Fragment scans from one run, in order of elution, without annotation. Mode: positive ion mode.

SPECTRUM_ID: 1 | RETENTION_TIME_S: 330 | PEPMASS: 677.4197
#Ion m/z,I(rel) (%)
167.1083,24
173.1279,25
189.1173,23
205.1192,26
335.1835,25
381.1998,23
515.3170,100
516.3176,28
674.4135,25
675.3957,73
$$$$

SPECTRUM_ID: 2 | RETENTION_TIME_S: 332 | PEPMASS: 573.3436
#Ion m/z,I(rel) (%)
98.9822,13
155.0103,16
171.1079,10
239.2334,9
313.2725,100
314.2751,38
317.2101,8
335.0648,10
417.2622,8
571.3499,13
$$$$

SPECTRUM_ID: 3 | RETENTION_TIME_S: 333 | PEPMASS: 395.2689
#Ion m/z,I(rel) (%)
107.0823,16
111.0090,18
121.0659,25
131.0840,23
167.0684,22
171.1113,16
171.9682,17
179.1051,16
296.2936,100
296.3341,19
$$$$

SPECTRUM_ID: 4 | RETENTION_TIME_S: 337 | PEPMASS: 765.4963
#Ion m/z,I(rel) (%)
184.0747,56
227.1291,54
351.2125,85
409.2160,59
437.2136,76
493.3210,64
578.3248,56
579.3492,95
762.3868,52
763.4496,100
$$$$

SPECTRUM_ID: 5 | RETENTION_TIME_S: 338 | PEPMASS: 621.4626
#Ion m/z,I(rel) (%)
121.0653,59
121.0998,67
172.1247,47
173.1332,49
184.0732,48
331.1876,50
348.2248,46
383.2610,50
618.3720,74
619.3667,100
$$$$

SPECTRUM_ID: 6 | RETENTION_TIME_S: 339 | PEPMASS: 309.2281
#Ion m/z,I(rel) (%)
105.0698,8
108.0201,11
123.0468,11
143.0867,12
165.0901,100
166.0933,10
167.1042,9
179.1078,11
193.1217,21
257.1552,8
$$$$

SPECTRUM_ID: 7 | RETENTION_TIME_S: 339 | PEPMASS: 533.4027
#Ion m/z,I(rel) (%)
172.1301,16
208.1044,17
227.1205,17
249.1531,28
262.1206,18
391.2418,17
433.2521,17
530.3589,18
531.2881,26
531.3657,100
$$$$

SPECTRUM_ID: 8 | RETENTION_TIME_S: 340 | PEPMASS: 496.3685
#Ion m/z,I(rel) (%)
98.9838,7
104.1055,13
124.9987,34
166.0615,19
184.0741,100
185.0776,12
313.2693,9
478.3271,8
493.2671,6
493.3182,10
$$$$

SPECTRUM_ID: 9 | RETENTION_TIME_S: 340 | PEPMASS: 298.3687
#Ion m/z,I(rel) (%)
66.0871,34
105.0835,31
113.0972,29
137.0552,29
153.9690,29
156.1735,29
158.1906,100
159.1931,31
186.2194,97
199.0933,40
$$$$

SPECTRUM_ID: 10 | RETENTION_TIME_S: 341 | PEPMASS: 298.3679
#Ion m/z,I(rel) (%)
104.1010,26
119.0320,38
121.0987,25
158.1909,100
183.1295,30
184.2046,40
186.2220,98
187.2282,43
188.2295,31
214.1370,29
$$$$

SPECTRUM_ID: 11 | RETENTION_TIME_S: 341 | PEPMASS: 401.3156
#Ion m/z,I(rel) (%)
105.0711,24
166.0611,27
176.1289,23
206.1495,24
221.0773,23
223.2024,24
283.2614,100
284.2647,29
296.2830,34
299.7659,27
$$$$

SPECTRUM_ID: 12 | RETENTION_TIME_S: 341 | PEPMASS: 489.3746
#Ion m/z,I(rel) (%)
105.0711,82
125.0920,81
172.1194,56
191.1601,47
245.1352,49
261.1148,45
317.1731,50
322.1668,46
389.2810,46
487.3050,100
$$$$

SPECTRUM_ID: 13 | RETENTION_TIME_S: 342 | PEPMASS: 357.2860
#Ion m/z,I(rel) (%)
57.0566,100
105.0712,95
119.0862,93
133.0963,91
142.9581,93
149.1266,91
173.0150,100
215.0194,87
269.1052,95
294.2329,91
$$$$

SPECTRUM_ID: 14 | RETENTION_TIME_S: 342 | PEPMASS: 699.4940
#Ion m/z,I(rel) (%)
125.0607,56
157.0884,51
228.1295,50
413.3026,53
493.3134,49
497.3368,58
511.3352,99
681.4410,63
696.4081,59
697.4102,100
$$$$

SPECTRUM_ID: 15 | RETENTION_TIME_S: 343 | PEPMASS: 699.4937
#Ion m/z,I(rel) (%)
149.0945,49
345.2001,43
359.2606,42
365.1339,75
511.3339,100
512.3437,64
584.3296,42
653.4042,47
696.3959,50
697.4193,65
$$$$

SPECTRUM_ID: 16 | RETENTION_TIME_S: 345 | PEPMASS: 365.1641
#Ion m/z,I(rel) (%)
100.9939,49
105.0325,100
131.0553,41
163.0739,68
179.0119,45
185.1093,43
192.0740,62
243.0332,46
249.1725,58
288.1727,43
$$$$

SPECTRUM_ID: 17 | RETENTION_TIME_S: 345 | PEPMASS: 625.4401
#Ion m/z,I(rel) (%)
171.1200,47
186.0858,57
193.1164,57
251.1409,47
283.1466,47
365.1343,100
375.1422,48
591.3615,59
622.3777,61
623.3438,66
$$$$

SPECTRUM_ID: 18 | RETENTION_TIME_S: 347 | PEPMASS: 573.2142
#Ion m/z,I(rel) (%)
119.0876,64
149.0556,58
227.1329,58
233.0777,100
259.1540,54
305.2079,57
381.0940,68
385.2309,72
451.1344,80
571.3384,54
$$$$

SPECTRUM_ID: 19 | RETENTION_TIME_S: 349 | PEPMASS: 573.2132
#Ion m/z,I(rel) (%)
107.0837,90
131.0872,58
179.1117,43
203.1835,52
233.0788,100
331.1906,53
361.2377,49
559.3237,51
570.3812,43
571.3905,95
$$$$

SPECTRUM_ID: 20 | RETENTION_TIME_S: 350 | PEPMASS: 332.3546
#Ion m/z,I(rel) (%)
91.0542,32
102.0439,4
187.0992,4
240.2687,100
241.2713,10
242.2810,5
$$$$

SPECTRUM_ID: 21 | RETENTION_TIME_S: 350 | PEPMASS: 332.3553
#Ion m/z,I(rel) (%)
91.0548,48
92.0588,7
100.0351,4
118.9248,5
144.0996,4
240.2688,100
241.2710,5
242.2744,5
$$$$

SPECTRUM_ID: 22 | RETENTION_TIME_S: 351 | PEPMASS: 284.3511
#Ion m/z,I(rel) (%)
91.0515,66
95.0838,66
110.0330,86
141.0296,100
141.0579,100
157.0090,72
191.1768,68
209.1212,69
211.0755,68
277.2899,68
$$$$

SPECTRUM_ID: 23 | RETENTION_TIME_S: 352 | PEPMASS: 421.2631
#Ion m/z,I(rel) (%)
109.0545,8
121.0988,8
145.1015,8
146.9791,32
180.0939,10
199.2335,8
221.0536,63
321.1442,100
323.1511,14
375.3312,8
$$$$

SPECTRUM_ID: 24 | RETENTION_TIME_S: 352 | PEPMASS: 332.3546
#Ion m/z,I(rel) (%)
91.0528,43
91.0685,11
105.0732,13
169.0678,10
182.9284,11
183.1140,10
191.1933,13
218.1571,10
240.2679,100
241.2695,15
$$$$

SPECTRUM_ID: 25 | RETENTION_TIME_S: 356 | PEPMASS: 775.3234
#Ion m/z,I(rel) (%)
184.0771,24
365.1353,100
365.2108,12
366.1403,37
433.2982,10
435.2727,12
491.2486,10
491.3126,10
771.4838,19
773.4334,18
$$$$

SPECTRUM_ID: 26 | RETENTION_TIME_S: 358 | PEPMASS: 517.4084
#Ion m/z,I(rel) (%)
119.0863,54
227.1269,100
245.1397,30
279.1639,32
334.2006,25
375.2119,25
403.2799,27
481.3554,29
515.3036,50
515.3621,81
$$$$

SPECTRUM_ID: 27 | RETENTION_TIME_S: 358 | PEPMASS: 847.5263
#Ion m/z,I(rel) (%)
347.0936,45
405.1412,26
429.1703,81
430.1753,32
443.2049,24
591.2264,100
592.2335,26
659.3655,69
661.3724,25
685.4080,58
$$$$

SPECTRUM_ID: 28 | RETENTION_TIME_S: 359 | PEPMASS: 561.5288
#Ion m/z,I(rel) (%)
107.0855,70
207.1410,66
209.1153,93
217.1186,58
227.0604,64
294.2471,57
307.2610,100
463.3606,74
559.3238,83
559.3632,86
$$$$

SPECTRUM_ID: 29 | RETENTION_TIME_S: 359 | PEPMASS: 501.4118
#Ion m/z,I(rel) (%)
105.0726,100
219.1362,72
227.1296,78
231.1306,80
235.0949,76
245.1377,72
441.2928,75
498.3379,75
499.3128,88
499.3606,91
$$$$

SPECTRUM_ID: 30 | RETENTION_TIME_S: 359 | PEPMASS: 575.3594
#Ion m/z,I(rel) (%)
209.0756,53
233.1901,55
261.1055,87
265.1445,66
267.1633,74
331.1852,67
366.1379,45
388.2227,51
572.4432,57
573.3777,100
$$$$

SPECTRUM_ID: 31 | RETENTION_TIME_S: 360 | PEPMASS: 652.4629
#Ion m/z,I(rel) (%)
104.1100,5
125.0009,10
184.0731,100
185.0771,10
343.2119,5
393.1869,5
465.3018,5
609.3553,6
649.4380,12
650.4526,8
$$$$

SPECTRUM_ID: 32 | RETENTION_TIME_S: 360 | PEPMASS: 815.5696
#Ion m/z,I(rel) (%)
111.0406,60
149.1001,56
200.0988,46
331.1920,46
389.1894,53
391.1990,44
519.2984,44
702.4019,100
729.4025,60
813.4284,58
$$$$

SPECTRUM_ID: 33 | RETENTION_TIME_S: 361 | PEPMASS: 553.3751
#Ion m/z,I(rel) (%)
105.0741,38
153.0905,40
165.0896,48
175.0696,30
291.2000,43
393.2222,33
409.2159,37
410.2122,29
487.2320,28
551.3508,100
$$$$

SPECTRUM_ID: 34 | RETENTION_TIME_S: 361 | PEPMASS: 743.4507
#Ion m/z,I(rel) (%)
97.1020,8
107.0869,6
125.0967,14
153.0890,6
171.1025,16
227.1269,9
239.2379,6
403.2763,6
483.3676,100
484.3687,30
$$$$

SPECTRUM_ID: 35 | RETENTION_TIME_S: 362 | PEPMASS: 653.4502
#Ion m/z,I(rel) (%)
98.9836,10
124.9999,21
131.0878,10
135.1133,12
184.0733,100
185.0808,12
465.2956,13
650.4276,17
651.4127,56
651.9146,39
$$$$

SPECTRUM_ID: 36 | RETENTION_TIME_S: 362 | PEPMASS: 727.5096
#Ion m/z,I(rel) (%)
125.0958,42
155.0689,53
184.0756,47
287.1429,52
383.2039,87
463.2467,44
641.3495,100
723.4567,58
724.4039,44
725.4435,100
$$$$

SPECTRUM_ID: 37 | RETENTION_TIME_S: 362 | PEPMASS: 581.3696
#Ion m/z,I(rel) (%)
211.0909,22
227.1267,19
301.1407,57
302.1527,19
371.2406,19
393.2252,74
394.2306,23
437.2126,29
578.3558,26
579.3116,100
$$$$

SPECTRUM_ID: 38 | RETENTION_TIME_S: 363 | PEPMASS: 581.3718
#Ion m/z,I(rel) (%)
211.0934,4
301.1411,100
302.1436,11
305.2152,4
371.2421,4
393.2219,7
437.2195,6
579.3142,10
$$$$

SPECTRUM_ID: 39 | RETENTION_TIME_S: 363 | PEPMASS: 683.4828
#Ion m/z,I(rel) (%)
111.0429,43
171.0630,90
199.0921,46
243.1170,50
301.1473,55
405.2950,45
597.3257,72
598.3325,85
680.4150,52
681.4059,100
$$$$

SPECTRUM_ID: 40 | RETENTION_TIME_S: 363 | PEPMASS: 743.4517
#Ion m/z,I(rel) (%)
107.0853,20
125.0959,22
171.1024,18
239.2344,14
261.0352,13
313.2727,28
483.3675,100
484.3695,33
739.9725,13
741.4203,14
$$$$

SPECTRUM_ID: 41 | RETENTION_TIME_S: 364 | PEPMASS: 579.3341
#Ion m/z,I(rel) (%)
149.0966,4
301.1414,100
302.1430,26
305.2076,5
576.2857,6
577.3324,6
579.3330,4
$$$$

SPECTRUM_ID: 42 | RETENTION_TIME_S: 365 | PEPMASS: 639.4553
#Ion m/z,I(rel) (%)
124.9998,10
155.0683,10
184.0738,100
185.0716,7
199.0949,9
287.1435,9
365.1370,17
553.2971,10
607.3911,8
637.3800,7
$$$$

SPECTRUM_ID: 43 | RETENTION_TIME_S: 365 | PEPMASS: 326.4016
#Ion m/z,I(rel) (%)
52.9457,26
117.0713,47
119.1178,26
129.0574,26
144.0995,22
169.1013,22
184.2074,24
186.2248,100
249.1695,21
257.2445,24
$$$$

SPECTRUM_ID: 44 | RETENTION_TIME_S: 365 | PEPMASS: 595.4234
#Ion m/z,I(rel) (%)
155.0686,43
171.0635,38
271.1492,59
319.2299,88
469.2740,41
509.2731,63
510.2695,100
517.3721,72
593.3624,54
593.3950,59
$$$$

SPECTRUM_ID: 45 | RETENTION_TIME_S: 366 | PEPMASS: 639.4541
#Ion m/z,I(rel) (%)
159.1179,12
177.0936,12
184.0746,100
278.1513,10
299.1968,10
365.1355,15
419.2203,9
553.2968,10
562.4117,12
636.4255,17
$$$$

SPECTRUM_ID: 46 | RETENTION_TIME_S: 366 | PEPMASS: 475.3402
#Ion m/z,I(rel) (%)
125.0992,30
151.1115,33
153.1001,35
163.8240,33
183.1086,50
265.1745,31
316.2037,31
457.2892,36
473.2870,46
473.3478,100
$$$$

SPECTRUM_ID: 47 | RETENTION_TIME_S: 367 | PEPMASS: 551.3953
#Ion m/z,I(rel) (%)
127.0380,42
142.0600,44
199.0983,52
233.1174,50
287.1453,48
339.2474,57
465.2423,100
466.2544,45
548.3578,46
549.3770,85
$$$$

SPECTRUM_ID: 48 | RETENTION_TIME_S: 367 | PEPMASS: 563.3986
#Ion m/z,I(rel) (%)
123.0807,19
215.1423,15
267.1552,13
291.1545,13
337.2022,14
487.3194,16
545.3361,12
560.3587,23
560.8572,13
561.3391,100
$$$$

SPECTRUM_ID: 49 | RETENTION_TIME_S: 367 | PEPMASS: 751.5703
#Ion m/z,I(rel) (%)
179.1035,40
184.0705,53
227.1297,42
251.2455,31
407.2702,35
409.2383,37
607.3344,35
631.4325,57
632.4443,36
749.4901,100
$$$$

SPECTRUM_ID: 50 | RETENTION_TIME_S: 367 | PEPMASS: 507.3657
#Ion m/z,I(rel) (%)
107.0880,53
109.0669,41
127.0367,45
155.0664,47
171.0644,99
243.1216,78
421.2173,85
493.3525,46
504.4611,36
505.3125,100
$$$$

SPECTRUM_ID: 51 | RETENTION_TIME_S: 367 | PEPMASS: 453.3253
#Ion m/z,I(rel) (%)
94.1282,62
165.0837,64
177.1094,89
219.1475,65
329.1843,68
391.2572,64
437.3123,76
441.8192,69
450.2906,77
451.2998,100
$$$$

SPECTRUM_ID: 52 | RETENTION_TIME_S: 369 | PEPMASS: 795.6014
#Ion m/z,I(rel) (%)
107.0832,84
171.1088,81
177.0963,100
435.3160,82
497.3614,81
499.3308,91
503.3001,92
513.2803,77
792.4970,88
793.4910,90
$$$$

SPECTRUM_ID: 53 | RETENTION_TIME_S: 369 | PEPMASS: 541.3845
#Ion m/z,I(rel) (%)
135.1169,20
153.0893,21
175.1487,21
227.1236,35
245.1413,21
261.1060,37
507.3664,23
525.3128,19
538.3499,29
539.3511,100
$$$$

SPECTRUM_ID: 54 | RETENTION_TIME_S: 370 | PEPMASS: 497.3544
#Ion m/z,I(rel) (%)
105.0712,50
107.0547,51
109.1010,82
144.0733,68
173.1349,53
277.2347,53
452.3774,53
479.3598,50
494.3098,72
495.3246,100
$$$$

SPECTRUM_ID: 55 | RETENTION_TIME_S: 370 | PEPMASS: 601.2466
#Ion m/z,I(rel) (%)
163.0766,9
233.0785,100
234.0847,9
261.1185,8
285.1151,9
319.2254,9
381.0944,69
382.0992,18
479.1664,23
599.3799,12
$$$$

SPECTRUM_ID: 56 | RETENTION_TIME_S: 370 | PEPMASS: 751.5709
#Ion m/z,I(rel) (%)
179.1052,23
184.0735,32
437.2086,28
460.2487,26
545.3548,22
707.4288,23
731.4520,23
732.4545,26
749.4505,100
749.5638,29
$$$$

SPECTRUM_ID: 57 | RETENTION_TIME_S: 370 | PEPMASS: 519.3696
#Ion m/z,I(rel) (%)
107.0896,11
171.1036,16
184.0725,13
193.1237,13
225.1083,14
245.1370,23
279.1207,13
311.2624,15
517.3741,100
517.4546,12
$$$$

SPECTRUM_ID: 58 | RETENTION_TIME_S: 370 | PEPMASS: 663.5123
#Ion m/z,I(rel) (%)
107.0846,8
135.0835,9
154.0862,12
184.0734,100
185.0779,8
229.1539,8
365.1347,18
603.4107,9
660.4177,10
661.4412,23
$$$$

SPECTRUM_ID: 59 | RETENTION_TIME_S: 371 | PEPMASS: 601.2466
#Ion m/z,I(rel) (%)
157.0264,13
233.0781,99
234.0804,19
319.2242,13
381.0940,100
382.0995,27
421.1283,20
479.1660,73
480.1667,41
599.3511,18
$$$$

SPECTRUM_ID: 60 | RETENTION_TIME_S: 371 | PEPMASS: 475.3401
#Ion m/z,I(rel) (%)
121.0923,15
159.1140,23
194.1190,16
195.1010,22
203.1324,16
301.2125,17
400.3049,16
429.3094,17
472.2936,15
473.3414,100
$$$$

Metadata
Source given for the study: LapTop
MS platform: maXis
Study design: 47 runs from 96-well plate positions, measured on a maXis instrument.
Project: LapTop v2
